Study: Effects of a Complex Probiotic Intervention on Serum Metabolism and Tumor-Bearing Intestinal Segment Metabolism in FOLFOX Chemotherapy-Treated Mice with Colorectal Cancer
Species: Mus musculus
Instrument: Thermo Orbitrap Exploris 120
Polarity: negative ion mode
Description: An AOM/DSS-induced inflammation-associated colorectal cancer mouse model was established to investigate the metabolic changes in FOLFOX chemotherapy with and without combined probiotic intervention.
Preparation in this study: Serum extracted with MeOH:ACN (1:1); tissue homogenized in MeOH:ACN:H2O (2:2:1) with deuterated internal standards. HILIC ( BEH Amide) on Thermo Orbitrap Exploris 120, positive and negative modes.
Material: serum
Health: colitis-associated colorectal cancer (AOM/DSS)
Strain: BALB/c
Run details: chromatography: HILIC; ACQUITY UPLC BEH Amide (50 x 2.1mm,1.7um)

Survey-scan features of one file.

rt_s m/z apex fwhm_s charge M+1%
30 256.966 6.8e5 4 - -
30 423.237 4.9e5 3 - -
30 76.970 4.5e5 7 - -
30 886.477 3.8e5 4 - -
30 155.061 3.0e5 7 - -
30 857.671 2.7e5 3 - -
30 249.024 2.2e5 4 - -
31 871.688 1.7e6 7 1 58
31 496.271 1.1e6 6 - -
31 155.001 1.0e6 11 - -
31 359.185 1.0e6 4 - -
31 473.362 9.0e5 5 - -
31 125.035 5.7e5 4 - -
31 119.016 5.2e5 9 - -
31 531.298 4.8e5 4 - -
31 926.606 4.0e5 5 - -
31 222.764 4.0e5 5 - -
31 451.378 3.4e5 3 - -
31 229.180 3.0e5 3 - -
31 201.025 2.9e5 5 - -
31 1064.821 2.5e5 3 - -
31 759.564 2.4e5 3 - -
32 217.002 9.2e5 9 - -
32 168.102 7.5e5 3 - -
32 156.990 7.0e5 8 - -
32 653.508 5.2e5 3 - -
32 169.849 3.7e5 6 - -
32 784.520 2.5e5 3 - -
32 912.573 1.6e6 2 - -
32 874.592 1.2e6 3 1 52
32 164.034 1.1e6 4 - -
32 188.042 9.1e5 3 - -
32 910.690 9.0e5 3 - -
32 295.154 7.4e5 3 - -
32 159.102 6.9e5 5 - -
32 145.036 6.0e5 4 - -
32 99.008 5.6e5 3 - -
32 933.676 4.0e5 3 - -
33 151.051 1.3e6 3 - -
33 215.164 1.1e6 3 - -
33 147.029 1.0e6 4 - -
33 255.087 8.7e5 3 - -
33 209.081 7.3e5 3 - -
33 912.508 4.6e5 5 - -
33 227.128 4.0e5 9 - -
33 914.506 3.4e5 5 - -
33 97.040 3.1e5 4 - -
33 241.143 2.0e5 5 - -
34 788.557 1.4e6 3 1 54
34 96.288 9.1e5 3 - -
34 307.201 7.5e5 3 - -
34 798.540 6.7e5 3 - -
34 96.735 6.4e5 3 - -
34 175.097 6.3e5 4 - -
34 187.097 4.7e5 5 - -
34 180.033 4.5e5 6 - -
34 293.086 4.3e5 7 - -
34 589.443 4.0e5 5 - -
34 178.050 2.6e5 7 - -
34 832.616 1.9e6 3 1 46
34 867.550 1.8e6 3 - -
34 96.175 1.8e6 3 - -
34 86.172 1.7e6 3 - -
34 790.575 1.6e6 3 1 39
34 952.587 1.4e6 3 1 55
34 93.845 1.3e6 5 - -
34 956.618 1.2e6 3 - -
34 834.634 9.8e5 3 1 55
34 249.076 9.4e5 3 - -
34 86.508 9.2e5 4 - -
34 201.112 8.5e5 9 - -
34 758.509 7.9e5 3 1 59
34 85.836 7.9e5 3 - -
34 573.450 7.0e5 13 - -
34 862.555 6.4e5 3 - -
34 89.399 6.2e5 3 - -
34 943.598 6.0e5 3 - -
34 967.596 5.2e5 3 - -
34 86.620 4.6e5 3 - -
34 917.578 4.3e5 4 - -
34 377.268 3.5e5 3 - -
34 391.283 3.5e5 4 - -
34 89.510 3.1e5 3 - -
35 83.057 1.8e6 3 - -
35 838.556 1.8e6 3 1 60
35 86.284 1.7e6 3 - -
35 365.195 1.5e6 7 1 24
35 83.505 1.4e6 4 - -
35 926.567 1.4e6 3 1 47
35 954.602 1.2e6 3 - -
35 744.495 1.2e6 3 1 41
35 228.159 1.1e6 8 - -
35 86.396 8.2e5 3 - -
35 537.413 7.7e5 4 1 38
35 336.147 6.4e5 5 - -
35 145.086 6.2e5 7 - -
35 958.634 6.2e5 6 - -
35 939.568 5.9e5 3 - -
35 496.245 5.1e5 16 - -
35 605.403 4.2e5 5 - -
35 941.583 3.5e5 4 - -
35 563.429 3.0e5 4 - -
36 575.465 1.8e6 5 1 40
36 93.621 1.7e6 3 - -
36 83.170 1.7e6 3 - -
36 734.509 1.5e6 6 1 56
36 718.478 1.5e6 3 1 45
36 80.391 1.5e6 3 - -
36 766.571 1.0e6 4 - -
36 83.618 9.3e5 5 - -
36 786.504 8.4e5 7 - -
36 93.733 8.4e5 3 - -
36 579.496 8.3e5 5 1 33
36 992.629 7.9e5 3 - -
36 83.281 7.5e5 4 - -
36 787.508 7.4e5 3 - -
36 535.398 7.2e5 7 - -
36 86.732 6.9e5 6 - -
36 262.143 6.3e5 7 - -
36 161.045 5.9e5 44 - -
36 221.154 5.1e5 8 - -
36 94.068 4.4e5 3 - -
36 294.178 4.2e5 8 - -
36 83.729 4.2e5 5 - -
36 536.401 4.2e5 4 - -
36 86.844 3.2e5 5 - -
36 301.103 1.9e6 3 - -
36 694.479 1.1e6 4 1 46
36 80.503 6.9e5 5 - -
36 421.330 4.5e5 5 - -
36 80.614 3.7e5 3 - -
36 109.040 3.0e5 7 - -
36 550.453 2.5e5 3 - -
37 90.954 1.9e6 5 - -
37 91.066 1.1e6 5 - -
37 626.858 6.1e5 4 - -
37 397.330 4.6e5 5 - -
38 799.557 1.2e6 5 - -
38 793.534 8.6e5 4 - -
38 627.360 7.7e5 3 - -
38 501.297 3.6e5 4 - -
38 533.383 3.5e5 5 - -
38 240.159 2.7e5 5 - -
38 710.509 1.4e6 5 - -
38 241.071 1.3e6 9 2 35
38 876.555 1.3e6 4 1 57
38 904.586 1.2e6 5 1 56
38 145.050 9.1e5 6 - -
38 327.107 8.5e5 8 - -
38 88.064 7.1e5 5 - -
38 828.577 4.6e5 5 - -
38 88.175 3.2e5 4 - -
38 247.071 2.8e5 7 - -
38 130.087 2.4e5 8 - -
39 331.190 1.9e6 4 1 28
39 335.221 1.9e6 3 - -
39 684.493 1.9e6 3 1 44
39 151.039 1.8e6 6 - -
39 188.071 1.7e6 3 - -
39 266.138 1.7e6 4 - -
39 519.403 1.5e6 8 1 35
39 161.998 1.5e6 3 - -
39 670.478 1.5e6 3 - -
39 82.504 1.4e6 3 - -
39 878.575 1.4e6 4 - -
39 672.495 1.4e6 3 - -
39 119.975 1.4e6 15 - -
39 686.509 1.4e6 3 - -
39 906.607 1.3e6 5 1 41
39 142.060 1.3e6 3 - -
39 770.565 1.2e6 6 1 50
39 107.050 1.2e6 4 - -
39 80.951 1.1e6 3 - -
39 77.612 1.1e6 4 - -
39 521.419 1.1e6 9 1 45
39 389.268 1.1e6 3 - -
39 80.727 9.7e5 5 - -
39 784.618 9.6e5 4 - -
39 277.216 9.5e5 4 - -
39 183.102 9.2e5 3 - -
39 920.580 9.1e5 3 - -
39 166.050 8.8e5 5 - -
39 214.144 8.4e5 5 - -
39 859.531 8.4e5 9 - -
39 674.510 8.4e5 3 - -
39 73.029 8.0e5 11 - -
39 823.565 7.6e5 7 - -
39 77.836 7.4e5 3 - -
39 593.476 6.7e5 9 - -
39 90.950 6.2e5 5 - -
39 729.524 6.2e5 3 - -
39 549.450 6.0e5 8 - -
39 892.555 5.9e5 3 - -
39 712.489 5.9e5 3 - -
39 354.173 5.7e5 3 - -
39 199.133 5.7e5 3 - -
39 547.434 5.4e5 10 - -
39 465.356 5.4e5 9 - -
39 136.040 5.3e5 3 - -
39 213.112 4.9e5 5 - -
